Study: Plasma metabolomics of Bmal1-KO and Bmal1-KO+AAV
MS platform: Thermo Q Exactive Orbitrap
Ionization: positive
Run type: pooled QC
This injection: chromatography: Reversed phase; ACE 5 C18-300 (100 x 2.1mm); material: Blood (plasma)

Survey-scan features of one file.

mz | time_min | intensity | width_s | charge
782.567 | 0.06 | 9.6e4 | 1 | -
104.512 | 0.06 | 2.1e5 | 1 | -
185.153 | 0.06 | 2.0e5 | 1 | -
226.179 | 0.06 | 2.0e5 | 1 | -
125.071 | 0.06 | 1.9e5 | 1 | -
167.143 | 0.06 | 1.3e5 | 2 | -
108.023 | 0.07 | 1.7e5 | 1 | -
241.883 | 0.07 | 1.7e5 | 1 | -
126.972 | 0.07 | 1.3e5 | 2 | -
149.988 | 0.07 | 9.2e4 | 1 | -
168.483 | 0.07 | 9.2e4 | 1 | -
299.912 | 0.07 | 5.0e4 | 1 | -
119.514 | 0.07 | 4.9e4 | 1 | -
156.966 | 0.08 | 2.3e5 | 11 | -
165.982 | 0.08 | 1.7e5 | 2 | -
169.997 | 0.08 | 1.6e5 | 2 | -
167.998 | 0.08 | 1.1e5 | 2 | -
149.956 | 0.08 | 1.1e5 | 1 | -
125.529 | 0.08 | 9.8e4 | 1 | -
208.943 | 0.08 | 9.7e4 | 1 | -
258.885 | 0.08 | 7.8e4 | 1 | -
249.969 | 0.08 | 6.1e4 | 2 | -
116.524 | 0.08 | 5.1e4 | 1 | -
152.477 | 0.08 | 4.3e4 | 1 | -
193.988 | 0.08 | 3.8e4 | 6 | -
199.029 | 0.08 | 2.7e4 | 4 | -
128.971 | 0.08 | 1.8e5 | 2 | -
275.887 | 0.08 | 7.2e4 | 2 | -
303.883 | 0.08 | 6.2e4 | 2 | -
224.988 | 0.08 | 4.7e4 | 2 | -
214.003 | 0.08 | 4.1e4 | 2 | -
259.401 | 0.08 | 3.3e4 | 1 | -
278.896 | 0.08 | 3.1e4 | 1 | -
149.977 | 0.08 | 3.0e4 | 4 | -
79.997 | 0.08 | 3.0e4 | 1 | -
190.003 | 0.08 | 2.9e4 | 3 | -
170.981 | 0.08 | 2.4e4 | 6 | -
226.953 | 0.08 | 7.7e4 | 29 | -
235.959 | 0.08 | 4.7e4 | 2 | -
133.974 | 0.08 | 2.9e4 | 3 | -
179.992 | 0.08 | 2.7e4 | 7 | -
536.164 | 0.09 | 3.0e4 | 17 | -
91.543 | 0.09 | 2.6e4 | 6 | -
100.033 | 0.09 | 5.1e4 | 29 | -
123.040 | 0.09 | 2.6e4 | 4 | -
83.038 | 0.10 | 4.3e4 | 6 | -
200.989 | 0.10 | 2.9e4 | 3 | -
83.536 | 0.11 | 6.3e4 | 7 | -
198.000 | 0.11 | 4.2e4 | 9 | -
227.982 | 0.11 | 3.2e4 | 5 | -
202.987 | 0.11 | 2.6e4 | 10 | -
232.979 | 0.11 | 2.3e4 | 20 | -
190.987 | 0.11 | 2.2e4 | 5 | -
135.101 | 0.12 | 8.7e4 | 35 | -
179.493 | 0.12 | 4.6e4 | 6 | -
149.117 | 0.12 | 2.9e4 | 19 | -
120.056 | 0.12 | 2.4e4 | 17 | -
140.115 | 0.12 | 3.3e4 | 22 | -
183.137 | 0.12 | 3.0e4 | 31 | -
172.017 | 0.12 | 2.3e4 | 6 | -
215.164 | 0.13 | 9.9e4 | 32 | -
107.070 | 0.14 | 3.3e4 | 30 | -
116.079 | 0.14 | 3.0e4 | 20 | -
141.091 | 0.14 | 1.6e5 | 30 | -
127.075 | 0.14 | 1.5e5 | 32 | -
137.060 | 0.14 | 8.4e4 | 35 | -
174.976 | 0.14 | 4.0e4 | 30 | -
83.050 | 0.14 | 4.0e4 | 29 | -
133.086 | 0.14 | 3.2e4 | 30 | -
144.110 | 0.14 | 3.0e4 | 23 | -
195.174 | 0.14 | 2.9e4 | 31 | -
154.130 | 0.14 | 2.4e4 | 29 | -
197.117 | 0.14 | 2.2e4 | 30 | -
167.070 | 0.15 | 3.7e4 | 25 | -
137.096 | 0.15 | 3.6e4 | 33 | -
167.143 | 0.15 | 3.5e4 | 25 | -
181.064 | 0.15 | 2.2e4 | 29 | -
111.081 | 0.15 | 1.1e5 | 36 | -
163.132 | 0.15 | 4.1e4 | 30 | -
181.158 | 0.15 | 2.1e4 | 30 | -
128.070 | 0.16 | 2.6e4 | 30 | -
251.163 | 0.16 | 2.4e4 | 27 | -
169.158 | 0.16 | 2.8e4 | 29 | -
169.046 | 0.16 | 2.2e4 | 15 | -
169.122 | 0.17 | 1.2e5 | 35 | -
253.179 | 0.17 | 1.0e5 | 35 | 1
151.096 | 0.17 | 2.2e4 | 25 | -
165.127 | 0.17 | 2.2e4 | 25 | -
136.021 | 0.17 | 7.7e4 | 36 | -
131.070 | 0.17 | 5.0e4 | 25 | -
197.153 | 0.17 | 4.6e4 | 33 | -
223.132 | 0.17 | 2.8e4 | 30 | -
135.044 | 0.17 | 2.7e4 | 31 | -
153.033 | 0.17 | 2.7e4 | 9 | -
130.065 | 0.17 | 2.6e4 | 29 | -
152.036 | 0.17 | 2.1e4 | 10 | -
139.075 | 0.18 | 6.7e4 | 33 | -
145.049 | 0.19 | 2.2e4 | 30 | -
149.059 | 0.19 | 6.3e4 | 33 | -
171.174 | 0.19 | 3.5e4 | 30 | -
153.091 | 0.20 | 1.6e5 | 36 | -
163.075 | 0.20 | 5.9e4 | 32 | -
143.070 | 0.20 | 4.4e4 | 30 | -
157.158 | 0.20 | 3.9e4 | 29 | -
159.101 | 0.20 | 3.9e4 | 19 | -
122.060 | 0.20 | 3.5e4 | 29 | -
102.063 | 0.20 | 2.6e4 | 20 | -
158.154 | 0.20 | 2.4e4 | 29 | -
211.096 | 0.20 | 2.4e4 | 31 | -
205.085 | 0.20 | 2.2e4 | 32 | -
127.112 | 0.20 | 2.0e5 | 36 | -
91.055 | 0.20 | 1.7e5 | 35 | -
89.060 | 0.20 | 1.4e5 | 32 | -
73.065 | 0.20 | 8.5e4 | 35 | -
85.065 | 0.20 | 8.4e4 | 29 | -
85.029 | 0.20 | 8.0e4 | 34 | -
97.065 | 0.20 | 6.7e4 | 30 | -
141.127 | 0.20 | 6.6e4 | 34 | -
83.086 | 0.20 | 6.3e4 | 35 | -
117.055 | 0.20 | 5.9e4 | 31 | -
75.027 | 0.20 | 4.8e4 | 22 | -
71.050 | 0.20 | 3.3e4 | 29 | -
114.055 | 0.20 | 3.2e4 | 26 | -
93.070 | 0.20 | 2.8e4 | 30 | -
95.049 | 0.20 | 2.2e4 | 29 | -
164.115 | 0.20 | 2.2e4 | 29 | -
103.039 | 0.21 | 9.4e4 | 32 | -
95.086 | 0.21 | 5.0e4 | 29 | -
141.055 | 0.21 | 3.2e4 | 28 | -
88.040 | 0.21 | 2.6e4 | 29 | -
102.055 | 0.21 | 2.3e4 | 27 | -
130.094 | 0.21 | 2.1e4 | 22 | -
151.111 | 0.21 | 1.4e5 | 32 | -
99.044 | 0.21 | 1.4e5 | 35 | -
153.054 | 0.21 | 1.3e5 | 18 | -
183.101 | 0.21 | 1.0e5 | 31 | -
139.039 | 0.21 | 1.0e5 | 33 | -
113.096 | 0.21 | 9.2e4 | 34 | -
183.080 | 0.21 | 9.1e4 | 33 | 1
165.091 | 0.21 | 9.1e4 | 31 | 1
158.972 | 0.21 | 8.4e4 | 26 | -
121.101 | 0.21 | 7.3e4 | 32 | -
148.039 | 0.21 | 7.1e4 | 27 | -
151.075 | 0.21 | 5.1e4 | 27 | -
222.156 | 0.21 | 5.0e4 | 32 | -
177.054 | 0.21 | 4.8e4 | 33 | -
223.169 | 0.21 | 4.0e4 | 31 | -
173.079 | 0.21 | 3.8e4 | 30 | -
79.055 | 0.21 | 3.7e4 | 29 | -
114.073 | 0.21 | 2.7e4 | 32 | -
211.169 | 0.21 | 2.6e4 | 31 | -
195.137 | 0.21 | 2.2e4 | 29 | -
299.061 | 0.21 | 2.1e4 | 27 | -
145.122 | 0.21 | 1.9e5 | 32 | -
155.106 | 0.21 | 1.6e5 | 31 | -
103.076 | 0.21 | 1.2e5 | 26 | -
111.117 | 0.21 | 1.1e5 | 36 | -
207.174 | 0.21 | 8.0e4 | 36 | -
179.106 | 0.21 | 6.1e4 | 31 | -
107.086 | 0.21 | 4.6e4 | 32 | -
223.095 | 0.21 | 3.1e4 | 29 | -
114.956 | 0.21 | 2.7e4 | 28 | -
136.073 | 0.21 | 2.4e4 | 25 | -
179.069 | 0.21 | 2.4e4 | 30 | -
104.071 | 0.21 | 2.2e4 | 29 | -
115.095 | 0.21 | 2.1e4 | 30 | -
167.106 | 0.22 | 8.7e4 | 31 | -
171.100 | 0.22 | 7.2e4 | 32 | -
105.070 | 0.22 | 2.6e4 | 34 | -
129.052 | 0.22 | 1.1e5 | 29 | -
75.045 | 0.22 | 5.0e4 | 24 | -
237.146 | 0.22 | 4.7e4 | 30 | -
82.027 | 0.22 | 3.9e4 | 15 | -
183.174 | 0.22 | 2.4e4 | 30 | -
447.118 | 0.22 | 2.3e4 | 31 | -
71.086 | 0.22 | 2.2e4 | 31 | -
209.153 | 0.23 | 4.3e4 | 30 | -
143.143 | 0.23 | 4.1e4 | 35 | -
214.089 | 0.23 | 3.9e4 | 32 | -
181.122 | 0.23 | 3.5e4 | 29 | -
126.955 | 0.23 | 3.2e4 | 31 | -
125.060 | 0.23 | 1.1e5 | 31 | -
123.080 | 0.23 | 7.6e4 | 31 | -
81.070 | 0.23 | 6.8e4 | 29 | -
119.085 | 0.23 | 5.4e4 | 33 | -
169.085 | 0.23 | 5.3e4 | 31 | -
73.029 | 0.23 | 3.6e4 | 24 | -
167.055 | 0.23 | 3.4e4 | 28 | -
117.980 | 0.23 | 3.2e4 | 29 | -
193.158 | 0.23 | 3.1e4 | 27 | -
147.080 | 0.23 | 2.6e4 | 19 | -
133.065 | 0.23 | 2.4e4 | 32 | -
233.078 | 0.23 | 2.2e4 | 28 | -
165.054 | 0.23 | 2.1e4 | 25 | -
146.961 | 0.24 | 8.2e4 | 30 | -
127.039 | 0.24 | 3.5e4 | 31 | -
125.023 | 0.24 | 3.1e4 | 23 | -
116.972 | 0.24 | 2.7e4 | 30 | -
173.117 | 0.24 | 2.5e4 | 27 | -
355.069 | 0.24 | 2.3e4 | 34 | -
